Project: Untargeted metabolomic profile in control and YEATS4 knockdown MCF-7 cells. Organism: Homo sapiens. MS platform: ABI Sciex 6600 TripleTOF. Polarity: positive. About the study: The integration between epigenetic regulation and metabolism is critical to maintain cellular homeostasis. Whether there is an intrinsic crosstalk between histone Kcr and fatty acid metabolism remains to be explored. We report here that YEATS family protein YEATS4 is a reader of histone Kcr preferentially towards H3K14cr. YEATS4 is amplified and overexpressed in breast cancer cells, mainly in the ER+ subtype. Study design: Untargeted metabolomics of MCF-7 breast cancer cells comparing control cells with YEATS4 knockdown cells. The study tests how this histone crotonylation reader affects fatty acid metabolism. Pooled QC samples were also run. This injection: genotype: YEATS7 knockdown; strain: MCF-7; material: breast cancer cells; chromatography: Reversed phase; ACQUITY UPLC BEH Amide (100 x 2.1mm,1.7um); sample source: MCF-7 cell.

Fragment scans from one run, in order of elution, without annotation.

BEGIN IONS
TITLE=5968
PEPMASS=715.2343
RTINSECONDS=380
147.081 138
184.087 138
190.148 138
197.128 138
204.136 138
261.100 276
278.712 138
278.872 138
358.161 276
365.107 927
408.053 276
455.267 999
535.187 276
567.329 414
END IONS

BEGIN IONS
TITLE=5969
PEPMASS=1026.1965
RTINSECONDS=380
146.983 154
150.822 77
174.821 77
214.810 77
236.282 77
244.298 77
276.993 77
284.860 77
308.145 77
330.084 77
346.050 231
715.254 385
715.396 154
719.100 999
END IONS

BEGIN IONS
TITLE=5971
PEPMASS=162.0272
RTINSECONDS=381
41.042 48
43.019 450
44.050 96
45.057 48
57.036 96
58.066 432
59.001 48
60.083 999
62.933 96
85.032 711
86.989 48
91.965 48
102.093 542
103.043 899
END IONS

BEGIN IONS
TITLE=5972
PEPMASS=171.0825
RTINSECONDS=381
56.051 146
69.055 292
82.053 146
83.062 415
84.065 365
85.029 146
94.051 146
96.070 365
97.077 438
98.083 219
103.038 146
110.082 365
124.092 219
125.091 999
END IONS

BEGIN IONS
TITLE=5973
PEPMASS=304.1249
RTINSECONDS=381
56.050 34
60.047 46
69.070 23
70.066 23
83.060 46
84.046 999
86.062 23
126.057 57
129.071 112
134.049 46
143.085 106
156.069 46
171.084 34
245.088 34
END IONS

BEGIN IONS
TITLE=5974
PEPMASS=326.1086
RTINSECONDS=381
46.064 200
55.011 200
70.066 200
76.022 200
81.031 200
84.050 799
86.040 200
89.087 200
124.041 400
152.036 400
171.084 400
193.061 999
194.052 400
211.072 799
END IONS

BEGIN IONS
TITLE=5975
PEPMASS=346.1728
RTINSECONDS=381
70.067 999
74.063 192
82.002 192
84.043 289
98.989 548
116.073 192
124.009 192
168.072 289
171.121 481
173.015 289
181.034 385
199.973 385
216.999 385
245.121 385
END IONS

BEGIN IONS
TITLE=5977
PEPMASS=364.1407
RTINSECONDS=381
84.050 287
85.032 382
91.041 287
97.034 287
127.048 287
130.052 382
131.050 287
145.053 382
163.070 287
171.079 999
177.038 287
242.063 382
288.081 287
305.099 903
END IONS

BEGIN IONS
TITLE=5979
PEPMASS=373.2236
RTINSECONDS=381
60.046 44
70.066 44
84.084 166
116.074 110
129.105 874
130.060 44
147.114 44
198.094 66
203.060 44
217.998 44
226.166 44
240.143 66
244.171 66
365.124 999
END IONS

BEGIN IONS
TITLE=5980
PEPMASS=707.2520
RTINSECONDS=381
79.982 20
129.108 39
147.083 20
178.010 20
189.020 20
197.132 20
214.265 20
218.006 20
228.928 20
295.337 39
363.897 39
365.124 999
373.089 39
400.050 39
END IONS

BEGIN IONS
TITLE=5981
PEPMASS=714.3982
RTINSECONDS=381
177.070 200
210.076 200
221.109 200
229.935 200
230.093 200
232.041 200
246.983 200
274.138 200
310.197 200
340.208 399
365.118 999
567.329 599
617.128 399
618.288 399
END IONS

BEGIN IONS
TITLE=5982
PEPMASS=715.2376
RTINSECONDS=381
102.998 50
144.119 25
147.080 25
183.156 25
189.926 25
203.112 25
211.153 25
212.245 25
339.188 50
455.270 375
550.293 50
568.344 74
697.371 74
715.239 999
END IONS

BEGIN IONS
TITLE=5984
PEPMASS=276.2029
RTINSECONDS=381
60.059 208
70.067 935
74.062 682
84.046 125
100.080 208
102.095 125
112.091 166
114.098 166
115.095 166
116.074 263
130.055 166
146.084 208
158.100 360
175.123 999
END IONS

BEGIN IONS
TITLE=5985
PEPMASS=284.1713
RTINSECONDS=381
57.983 32
63.903 32
70.067 999
86.100 95
98.061 95
101.045 63
110.072 126
125.007 63
136.069 63
175.128 95
184.078 63
187.110 589
266.102 63
276.180 63
END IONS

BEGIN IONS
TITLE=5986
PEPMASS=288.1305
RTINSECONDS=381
65.907 95
69.037 95
70.067 237
83.063 142
85.029 95
86.099 95
88.041 95
93.047 95
95.065 142
110.073 963
116.070 95
156.080 999
173.098 189
185.046 237
END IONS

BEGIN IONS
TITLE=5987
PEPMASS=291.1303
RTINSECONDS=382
59.071 159
83.064 238
84.048 159
85.047 159
116.021 238
129.071 397
130.048 318
142.046 159
144.019 238
156.087 159
173.103 159
188.026 159
255.111 238
273.115 999
END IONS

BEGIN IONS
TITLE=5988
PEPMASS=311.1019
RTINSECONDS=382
76.024 206
78.017 999
79.015 165
84.046 206
85.047 165
110.075 241
118.014 230
119.018 165
130.053 165
146.011 165
156.076 165
164.032 165
165.029 165
190.059 165
END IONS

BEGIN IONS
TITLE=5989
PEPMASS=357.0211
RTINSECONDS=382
57.073 400
70.066 799
78.019 400
86.099 400
110.075 400
160.064 599
201.092 799
229.158 799
247.100 999
267.025 599
296.994 999
298.158 599
311.011 599
357.024 799
END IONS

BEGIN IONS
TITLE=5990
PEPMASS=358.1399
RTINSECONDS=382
60.082 133
70.070 61
71.075 41
86.099 310
104.111 941
125.007 102
166.076 41
175.071 41
176.089 41
181.028 61
184.080 999
247.098 41
341.111 82
358.135 127
END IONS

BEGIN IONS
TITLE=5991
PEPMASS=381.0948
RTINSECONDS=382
41.972 250
84.048 250
87.101 250
98.912 250
104.110 500
110.067 500
114.098 250
134.034 250
184.078 999
196.024 500
226.117 500
291.015 500
358.148 500
381.098 749
END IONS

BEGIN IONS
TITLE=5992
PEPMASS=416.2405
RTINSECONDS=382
70.068 68
101.073 113
112.091 68
114.062 90
129.061 68
158.096 68
175.121 359
214.123 68
242.122 90
252.109 135
268.151 68
269.142 90
286.159 132
416.236 999
END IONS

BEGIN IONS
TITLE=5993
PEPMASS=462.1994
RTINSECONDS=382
56.050 200
74.062 400
102.058 400
120.069 789
126.028 100
130.028 100
131.041 100
147.073 200
175.123 200
225.140 200
286.159 200
341.025 999
416.236 539
429.101 300
END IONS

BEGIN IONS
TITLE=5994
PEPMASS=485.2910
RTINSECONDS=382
68.895 157
70.067 157
102.058 313
108.118 157
129.106 313
130.058 313
147.081 869
240.134 470
246.154 313
321.216 313
339.216 783
352.052 783
361.387 313
485.286 999
END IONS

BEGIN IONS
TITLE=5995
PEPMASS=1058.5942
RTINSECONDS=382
144.862 147
167.968 147
217.140 147
240.149 147
262.895 147
295.084 147
298.867 147
322.184 147
330.151 147
339.221 147
389.462 293
485.292 293
790.538 293
1058.591 999
END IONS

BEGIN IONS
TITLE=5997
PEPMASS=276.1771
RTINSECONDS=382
60.060 168
70.068 819
74.063 687
100.053 168
102.093 135
112.091 431
115.092 168
116.076 502
130.100 168
146.086 285
156.071 135
158.100 527
175.128 999
276.175 295
END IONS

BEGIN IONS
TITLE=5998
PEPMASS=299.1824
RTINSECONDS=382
60.048 168
69.019 168
70.063 168
74.058 168
95.065 336
96.056 168
97.080 168
100.053 168
103.905 168
146.084 336
150.107 999
167.137 671
175.123 503
276.189 336
END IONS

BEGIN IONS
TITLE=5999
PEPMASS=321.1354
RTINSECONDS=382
44.052 164
48.950 82
57.054 82
60.049 82
74.009 82
84.048 164
102.045 245
105.003 164
130.058 245
131.015 164
148.051 999
157.064 752
201.044 164
321.133 164
END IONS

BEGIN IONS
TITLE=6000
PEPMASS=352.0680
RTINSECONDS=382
115.080 238
120.006 357
160.084 238
174.023 238
186.024 238
189.032 357
205.988 357
223.019 999
227.035 238
300.066 357
301.057 357
307.041 594
334.062 475
335.033 357
END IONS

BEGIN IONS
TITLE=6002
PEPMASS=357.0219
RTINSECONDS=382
70.069 207
99.091 207
132.068 207
142.090 207
143.087 753
160.064 833
168.096 207
201.096 345
247.103 989
252.998 276
267.027 276
296.999 721
311.011 749
357.024 999
END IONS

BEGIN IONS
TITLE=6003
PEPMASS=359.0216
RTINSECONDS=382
70.068 455
86.099 227
102.058 227
132.068 341
143.085 455
160.064 831
199.956 341
201.096 761
247.105 888
255.007 341
269.019 569
299.000 999
313.025 723
359.024 569
END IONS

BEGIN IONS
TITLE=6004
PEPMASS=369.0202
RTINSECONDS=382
58.064 500
70.064 500
143.087 749
150.955 250
155.087 250
183.994 500
192.967 999
193.981 500
241.159 999
267.011 500
295.033 500
298.993 500
324.200 500
352.202 749
END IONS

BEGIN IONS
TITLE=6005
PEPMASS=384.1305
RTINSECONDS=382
136.064 34
162.079 49
188.063 25
192.058 20
206.077 34
234.071 51
252.083 999
325.010 11
384.130 42
END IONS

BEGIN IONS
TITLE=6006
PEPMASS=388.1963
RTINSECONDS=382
46.067 110
70.069 110
71.088 274
89.063 110
100.054 110
101.065 274
111.049 164
115.036 219
123.058 110
129.057 672
147.075 164
162.081 164
234.068 164
252.085 999
END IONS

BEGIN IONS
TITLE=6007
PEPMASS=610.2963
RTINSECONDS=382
70.068 43
143.898 21
147.070 21
151.889 21
179.059 43
221.090 64
281.064 64
303.148 43
309.106 64
336.233 43
355.080 236
401.012 43
489.070 43
610.290 999
END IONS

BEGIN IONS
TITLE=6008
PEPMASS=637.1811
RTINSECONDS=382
131.866 29
144.949 29
147.954 29
168.178 57
191.091 57
198.983 29
201.038 57
258.130 57
330.082 999
381.002 86
475.025 57
508.105 57
610.297 86
637.174 143
END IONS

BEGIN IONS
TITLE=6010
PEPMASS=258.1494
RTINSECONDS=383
60.083 82
71.075 30
84.082 12
86.099 230
98.989 28
104.111 999
125.005 325
166.069 64
184.080 139
END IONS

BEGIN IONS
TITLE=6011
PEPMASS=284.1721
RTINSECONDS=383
60.084 110
61.011 44
70.067 814
80.976 44
86.098 321
98.064 88
98.986 44
104.110 999
110.075 88
125.005 432
126.057 44
166.070 88
184.076 189
187.108 261
END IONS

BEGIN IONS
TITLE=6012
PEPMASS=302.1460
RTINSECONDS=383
68.056 22
70.067 22
84.047 22
86.061 999
130.052 22
132.064 158
143.083 622
151.118 22
156.080 33
171.077 150
181.089 22
187.114 22
245.123 86
285.121 33
END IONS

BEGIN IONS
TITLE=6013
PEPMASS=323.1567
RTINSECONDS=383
84.047 243
85.042 189
92.020 151
113.039 151
126.055 481
130.052 848
131.050 382
138.061 189
144.065 206
177.042 999
181.068 189
185.044 151
227.111 151
288.074 151
END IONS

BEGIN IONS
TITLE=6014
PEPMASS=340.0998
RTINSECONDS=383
70.056 200
76.940 200
84.046 999
85.043 400
93.918 200
96.885 200
113.037 400
116.074 400
131.052 999
136.038 400
155.087 400
162.199 400
181.070 400
185.042 400
END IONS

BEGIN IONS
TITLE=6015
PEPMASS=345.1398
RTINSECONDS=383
102.058 666
121.043 333
124.039 666
153.073 666
163.094 666
181.998 666
212.004 666
216.054 666
226.071 999
244.092 666
257.119 666
283.044 666
310.053 999
327.132 666
END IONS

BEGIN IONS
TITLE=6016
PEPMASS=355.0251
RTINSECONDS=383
70.067 371
132.074 130
143.083 326
160.062 360
169.101 104
201.096 282
207.014 104
247.100 999
251.013 130
258.155 104
265.030 217
295.004 528
309.017 810
355.027 546
END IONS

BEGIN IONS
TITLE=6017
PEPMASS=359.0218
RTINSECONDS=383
70.070 151
86.065 151
88.045 151
143.085 620
160.064 637
201.094 303
229.090 227
247.098 999
255.012 227
269.022 227
299.000 830
313.012 895
355.027 227
359.027 611
END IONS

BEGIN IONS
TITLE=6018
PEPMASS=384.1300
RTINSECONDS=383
57.034 11
136.066 38
162.079 38
188.065 12
192.052 26
206.073 26
234.066 60
252.083 999
END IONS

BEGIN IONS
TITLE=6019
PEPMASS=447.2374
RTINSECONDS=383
46.066 33
70.064 67
71.090 33
136.062 67
149.033 67
162.094 67
192.054 67
203.156 67
234.073 67
252.089 999
270.307 67
332.192 67
384.141 67
447.234 307
END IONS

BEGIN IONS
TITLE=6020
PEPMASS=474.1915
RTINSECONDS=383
327.132 999
345.143 25
474.192 47
END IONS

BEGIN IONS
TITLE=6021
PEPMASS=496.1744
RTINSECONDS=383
129.108 47
132.050 47
148.106 47
179.058 47
284.128 47
327.139 384
345.122 47
349.121 47
363.021 47
367.130 287
428.185 71
474.195 47
478.170 47
496.179 999
END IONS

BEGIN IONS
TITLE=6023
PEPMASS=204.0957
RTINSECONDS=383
54.034 200
56.967 200
62.928 200
68.053 200
70.066 400
72.959 200
84.050 400
85.032 999
87.031 200
112.025 400
114.059 200
123.084 200
138.063 400
143.856 400
END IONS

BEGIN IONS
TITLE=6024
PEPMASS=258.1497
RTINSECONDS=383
60.082 70
71.074 26
84.082 13
86.099 203
98.986 35
104.111 999
125.003 315
166.070 50
184.080 116
END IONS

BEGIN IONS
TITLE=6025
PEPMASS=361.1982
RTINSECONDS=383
70.067 389
100.053 196
102.059 80
112.089 216
115.091 131
116.073 207
158.096 542
169.063 96
172.114 97
173.100 79
175.125 342
215.121 432
343.183 98
361.200 999
END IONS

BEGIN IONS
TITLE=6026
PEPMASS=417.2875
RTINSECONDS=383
70.066 35
84.086 28
86.100 57
100.053 48
115.088 23
116.076 36
130.092 84
158.098 87
175.125 49
189.165 192
215.121 57
229.126 23
361.195 212
417.289 999
END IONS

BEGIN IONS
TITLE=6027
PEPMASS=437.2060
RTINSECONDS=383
84.046 156
87.057 78
126.058 868
130.055 156
138.061 117
175.074 117
186.077 117
189.161 195
199.074 117
204.092 452
216.108 347
217.088 550
234.120 334
417.292 999
END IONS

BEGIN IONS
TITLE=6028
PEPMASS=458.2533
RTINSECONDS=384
43.018 91
70.069 91
116.073 91
156.081 91
169.076 91
186.095 91
197.108 262
204.096 137
216.104 91
255.153 91
343.190 228
361.197 137
440.120 137
458.250 999
END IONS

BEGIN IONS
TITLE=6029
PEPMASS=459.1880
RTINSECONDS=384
113.072 22
123.061 33
143.038 33
155.045 22
174.099 22
198.116 33
239.075 33
243.114 107
339.141 103
358.138 121
397.183 55
415.161 33
441.170 55
459.186 999
END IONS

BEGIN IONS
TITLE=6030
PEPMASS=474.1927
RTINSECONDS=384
259.131 12
327.134 999
345.146 33
459.180 23
474.186 56
END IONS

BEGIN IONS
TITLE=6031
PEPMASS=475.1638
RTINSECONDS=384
115.100 20
126.046 20
129.106 40
133.059 20
149.955 20
159.080 20
172.150 20
259.086 40
327.139 798
328.131 999
345.148 60
346.139 80
355.123 60
457.306 40
END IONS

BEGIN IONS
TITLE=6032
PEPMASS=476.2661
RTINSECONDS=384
74.063 27
134.047 53
175.121 80
213.096 80
231.104 53
327.134 143
328.142 210
329.140 150
330.194 80
346.157 53
414.225 53
432.231 80
458.253 80
476.260 999
END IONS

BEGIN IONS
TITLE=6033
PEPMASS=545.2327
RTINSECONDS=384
129.103 140
147.116 140
184.080 140
201.094 140
268.135 140
327.132 999
329.143 140
345.141 209
381.225 140
428.266 140
476.270 279
501.320 140
509.094 209
527.345 209
END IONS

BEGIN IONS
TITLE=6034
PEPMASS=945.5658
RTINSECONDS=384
52.068 32
78.964 32
94.992 32
134.976 32
242.074 32
309.672 32
310.954 32
327.137 32
338.815 32
358.688 32
371.318 32
374.047 32
545.317 95
945.570 999
END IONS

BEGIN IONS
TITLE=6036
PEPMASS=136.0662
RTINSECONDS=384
55.031 56
65.042 84
67.031 84
70.030 28
72.037 28
76.028 28
82.041 28
91.060 56
92.027 306
93.064 28
94.042 84
109.016 56
119.036 999
136.069 416
END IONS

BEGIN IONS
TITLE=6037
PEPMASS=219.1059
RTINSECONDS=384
41.039 42
44.051 282
56.052 84
68.048 84
71.954 42
82.068 84
84.047 999
85.030 84
90.057 126
98.983 84
119.043 84
130.052 84
136.066 84
156.073 168
END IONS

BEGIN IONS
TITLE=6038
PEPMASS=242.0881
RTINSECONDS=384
60.083 165
71.074 80
80.976 31
86.098 999
98.986 51
104.110 471
106.991 150
125.002 285
137.003 566
164.998 118
166.067 463
183.011 31
184.078 642
242.087 41
END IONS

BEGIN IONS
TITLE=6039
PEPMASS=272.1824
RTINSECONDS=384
60.059 108
70.067 999
86.100 104
98.061 163
112.091 278
116.073 169
151.054 62
158.098 83
175.125 157
178.990 83
181.988 83
184.076 83
213.133 104
272.180 83
END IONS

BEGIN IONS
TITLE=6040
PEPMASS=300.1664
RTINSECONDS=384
70.068 999
84.046 283
86.060 283
95.065 142
97.067 142
110.073 142
112.086 283
114.059 142
116.074 283
124.088 142
126.046 142
151.109 142
203.108 567
239.090 283
END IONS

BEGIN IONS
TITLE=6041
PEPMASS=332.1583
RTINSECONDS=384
70.068 999
74.062 313
88.044 313
98.985 313
116.074 313
123.058 313
136.062 470
152.038 313
156.078 470
171.083 313
186.005 313
199.118 313
203.044 313
287.056 626
END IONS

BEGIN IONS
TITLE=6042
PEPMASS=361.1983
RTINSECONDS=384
70.067 305
100.054 207
102.058 85
112.089 239
115.091 135
116.073 274
158.098 540
169.067 104
172.112 129
173.100 83
175.126 415
215.119 403
343.188 117
361.197 999
END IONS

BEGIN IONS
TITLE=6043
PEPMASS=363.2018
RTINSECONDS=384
70.064 264
100.050 328
112.091 254
116.074 265
130.055 89
158.096 504
169.063 89
173.100 111
175.125 356
215.121 328
217.125 125
343.177 144
361.195 999
363.198 488
END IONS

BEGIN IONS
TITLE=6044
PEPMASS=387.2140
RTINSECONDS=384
46.065 134
70.066 201
88.089 67
97.031 134
115.089 134
123.056 269
131.880 134
136.064 134
158.100 134
185.065 134
203.160 134
346.050 201
363.203 134
387.211 999
END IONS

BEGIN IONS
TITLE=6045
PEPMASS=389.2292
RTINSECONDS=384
60.056 271
70.070 136
71.088 136
72.083 136
129.057 679
147.117 271
158.098 271
175.119 407
187.114 407
215.142 271
231.102 271
274.201 999
292.124 271
389.232 543
END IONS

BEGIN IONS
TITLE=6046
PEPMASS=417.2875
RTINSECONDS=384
60.081 51
69.069 10
70.070 10
84.086 25
86.099 42
130.087 70
144.144 10
175.147 10
189.165 154
201.128 10
229.132 10
245.121 20
287.173 20
417.289 999
END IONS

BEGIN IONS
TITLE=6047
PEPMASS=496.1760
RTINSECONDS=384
69.035 49
74.009 49
84.084 49
110.924 49
130.087 49
132.975 49
133.087 49
189.169 246
332.033 98
349.123 98
367.122 246
417.286 999
478.164 98
496.173 494
END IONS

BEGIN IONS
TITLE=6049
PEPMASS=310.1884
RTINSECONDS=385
60.990 164
70.067 309
76.024 499
78.017 999
84.047 671
118.017 235
126.058 92
130.053 192
144.033 309
146.011 133
162.022 115
164.026 458
213.131 216
235.067 115
END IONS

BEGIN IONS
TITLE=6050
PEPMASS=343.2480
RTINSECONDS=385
70.067 522
78.021 418
84.082 418
118.011 313
127.091 313
129.108 209
144.035 209
144.938 209
146.011 209
164.025 209
169.132 209
180.071 209
215.148 999
240.234 209
END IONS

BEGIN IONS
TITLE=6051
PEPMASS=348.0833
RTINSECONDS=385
40.963 106
43.939 21
56.049 21
70.068 21
71.927 21
84.084 21
85.029 85
97.033 42
98.985 85
136.066 999
157.078 42
165.000 63
195.018 42
218.006 42
END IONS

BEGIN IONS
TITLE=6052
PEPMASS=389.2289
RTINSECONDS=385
70.067 282
101.066 422
111.044 282
112.049 282
115.038 282
117.083 282
129.058 563
130.064 282
136.062 563
157.101 282
175.126 875
215.113 282
274.196 811
389.229 999
END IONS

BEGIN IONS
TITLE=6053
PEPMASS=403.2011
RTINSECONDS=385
70.069 999
86.049 250
112.080 250
114.056 500
148.067 500
156.083 500
159.098 500
171.121 749
175.125 500
176.123 749
178.182 500
225.760 500
273.145 500
344.188 500
END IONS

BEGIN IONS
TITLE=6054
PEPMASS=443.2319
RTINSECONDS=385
70.067 599
116.074 400
121.896 200
131.946 400
136.064 200
137.076 400
144.065 400
181.104 400
199.114 400
227.107 999
231.108 599
245.123 400
300.100 400
310.157 599
END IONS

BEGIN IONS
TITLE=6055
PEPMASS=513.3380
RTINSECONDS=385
41.043 88
65.885 88
146.995 88
174.961 88
184.076 88
206.061 999
213.131 88
223.118 88
229.126 88
229.258 88
243.140 88
328.164 176
496.314 176
513.342 352
END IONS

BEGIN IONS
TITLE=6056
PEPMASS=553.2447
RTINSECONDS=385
112.909 500
116.073 500
125.069 500
170.014 500
197.141 500
230.210 500
235.164 999
259.068 500
265.039 999
288.067 500
307.054 500
320.156 500
325.046 500
356.085 999
END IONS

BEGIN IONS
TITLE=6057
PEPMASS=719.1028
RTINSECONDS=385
61.009 94
84.897 94
129.095 94
187.816 94
282.184 94
283.856 94
289.249 94
325.185 94
355.064 94
361.841 94
363.235 94
368.059 94
374.050 189
719.097 999
END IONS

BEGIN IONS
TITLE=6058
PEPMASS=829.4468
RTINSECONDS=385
196.235 250
219.141 250
254.061 250
311.701 250
330.087 500
367.442 250
379.098 250
444.210 250
449.018 250
480.286 250
523.781 250
719.085 749
719.368 500
829.445 999
END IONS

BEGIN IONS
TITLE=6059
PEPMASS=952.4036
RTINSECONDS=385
153.057 500
158.012 500
160.844 500
169.914 500
171.132 500
187.030 500
211.969 500
230.125 500
232.129 500
239.753 500
276.131 500
304.716 500
480.351 999
829.465 999
END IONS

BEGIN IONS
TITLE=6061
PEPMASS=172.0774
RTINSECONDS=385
44.052 500
55.055 250
56.052 999
57.035 250
68.044 250
79.054 250
82.031 999
83.063 500
84.046 250
85.029 500
93.051 250
100.043 749
126.099 500
128.042 500
END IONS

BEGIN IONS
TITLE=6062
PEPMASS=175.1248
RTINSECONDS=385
55.053 21
60.056 117
68.051 31
70.066 999
72.083 52
74.024 21
83.064 21
84.086 31
86.006 21
88.024 21
98.065 21
101.021 21
116.074 52
130.100 31
END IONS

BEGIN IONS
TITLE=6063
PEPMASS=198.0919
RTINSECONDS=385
50.052 58
54.991 58
56.051 115
60.063 58
69.038 58
70.070 173
95.062 115
96.998 58
98.978 999
100.040 58
112.052 58
130.068 58
136.817 58
153.066 230
END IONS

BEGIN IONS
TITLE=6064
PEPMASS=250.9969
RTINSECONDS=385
45.033 74
59.051 74
67.023 37
69.035 74
70.067 111
72.083 37
84.048 148
85.028 74
130.053 148
152.071 74
170.084 74
196.974 445
216.099 74
223.988 999
END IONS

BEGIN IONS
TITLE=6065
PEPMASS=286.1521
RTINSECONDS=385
68.043 128
70.069 999
81.036 128
84.082 256
85.034 256
86.060 256
88.125 128
103.041 128
110.073 256
112.076 128
121.010 128
127.091 512
185.038 256
189.096 256
END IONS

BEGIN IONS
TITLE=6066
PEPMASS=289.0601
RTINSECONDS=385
70.070 135
84.051 270
85.045 270
111.078 270
112.028 270
116.024 270
140.020 742
156.083 539
158.033 405
174.103 270
186.030 999
197.047 405
215.043 270
243.054 675
END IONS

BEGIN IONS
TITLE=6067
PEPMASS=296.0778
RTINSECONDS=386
43.021 178
45.036 356
46.066 999
57.071 178
59.051 356
86.102 533
104.111 961
110.075 178
112.025 178
113.057 178
124.087 178
130.052 178
149.031 356
296.077 356
END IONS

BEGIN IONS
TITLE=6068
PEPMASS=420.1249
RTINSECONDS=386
57.072 333
70.068 666
72.056 333
76.024 666
87.040 333
96.088 333
110.076 333
116.020 666
162.028 999
179.063 666
233.070 666
246.105 666
273.064 666
308.096 666
END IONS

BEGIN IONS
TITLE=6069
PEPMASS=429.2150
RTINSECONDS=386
70.067 688
83.050 172
84.043 172
116.074 516
130.047 172
136.066 172
145.064 172
171.119 999
195.093 344
199.110 344
231.108 516
296.130 688
301.172 344
314.147 516
END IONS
